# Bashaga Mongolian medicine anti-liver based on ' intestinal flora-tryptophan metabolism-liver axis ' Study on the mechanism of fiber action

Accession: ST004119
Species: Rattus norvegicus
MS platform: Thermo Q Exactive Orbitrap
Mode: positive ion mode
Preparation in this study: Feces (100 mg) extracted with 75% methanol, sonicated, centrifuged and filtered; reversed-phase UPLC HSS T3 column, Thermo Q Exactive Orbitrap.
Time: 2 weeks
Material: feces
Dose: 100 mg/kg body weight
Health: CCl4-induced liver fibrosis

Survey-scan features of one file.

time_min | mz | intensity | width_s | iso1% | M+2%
12.31 | 369.3513 | 8.0e5 | 17 | 32 | -
12.31 | 545.3231 | 6.2e5 | 6 | - | -
12.31 | 217.1952 | 6.0e5 | 22 | - | -
12.31 | 679.5468 | 5.5e5 | 15 | 48 | -
12.31 | 587.4661 | 5.1e5 | 37 | - | -
12.31 | 471.3445 | 4.9e5 | 11 | - | -
12.31 | 443.2955 | 3.7e5 | 11 | - | -
12.31 | 623.5226 | 3.5e5 | 13 | - | -
12.31 | 299.2579 | 3.3e5 | 26 | - | -
12.31 | 257.2261 | 3.2e5 | 26 | - | -
12.31 | 723.5371 | 3.1e5 | 19 | - | -
12.31 | 556.3120 | 2.6e5 | 34 | - | -
12.31 | 498.3631 | 1.8e5 | 24 | - | -
12.31 | 513.4184 | 1.8e5 | 47 | - | -
12.35 | 454.3407 | 1.2e6 | 15 | - | -
12.35 | 432.3590 | 1.0e6 | 17 | - | -
12.35 | 397.3826 | 8.2e5 | 13 | 28 | -
12.35 | 132.0351 | 5.7e5 | 30 | - | -
12.35 | 604.5265 | 5.6e5 | 6 | - | -
12.35 | 469.3289 | 4.8e5 | 17 | 47 | -
12.35 | 600.4141 | 4.0e5 | 11 | - | -
12.35 | 341.3048 | 3.6e5 | 9 | - | -
12.35 | 151.0754 | 3.0e5 | 11 | - | -
12.35 | 617.5110 | 2.3e5 | 41 | - | -
12.35 | 626.4467 | 2.3e5 | 11 | - | -
12.35 | 429.2819 | 1.9e5 | 32 | - | -
12.35 | 101.0713 | 1.9e5 | 17 | - | -
12.38 | 402.3445 | 5.9e5 | 15 | - | -
12.38 | 578.5109 | 3.7e5 | 13 | - | -
12.38 | 514.4827 | 3.7e5 | 13 | - | -
12.38 | 811.5888 | 3.1e5 | 13 | - | -
12.38 | 376.2589 | 1.7e5 | 11 | - | -
12.42 | 415.3568 | 1.2e6 | 15 | - | -
12.42 | 556.5297 | 6.0e5 | 15 | 46 | -
12.42 | 649.5009 | 5.0e5 | 9 | 56 | -
12.42 | 813.3270 | 1.9e5 | 24 | - | -
12.42 | 175.9543 | 1.8e5 | 9 | - | -
12.46 | 177.1636 | 5.3e5 | 13 | - | -
12.46 | 325.2885 | 4.0e5 | 13 | - | -
12.46 | 313.2883 | 3.9e5 | 9 | - | -
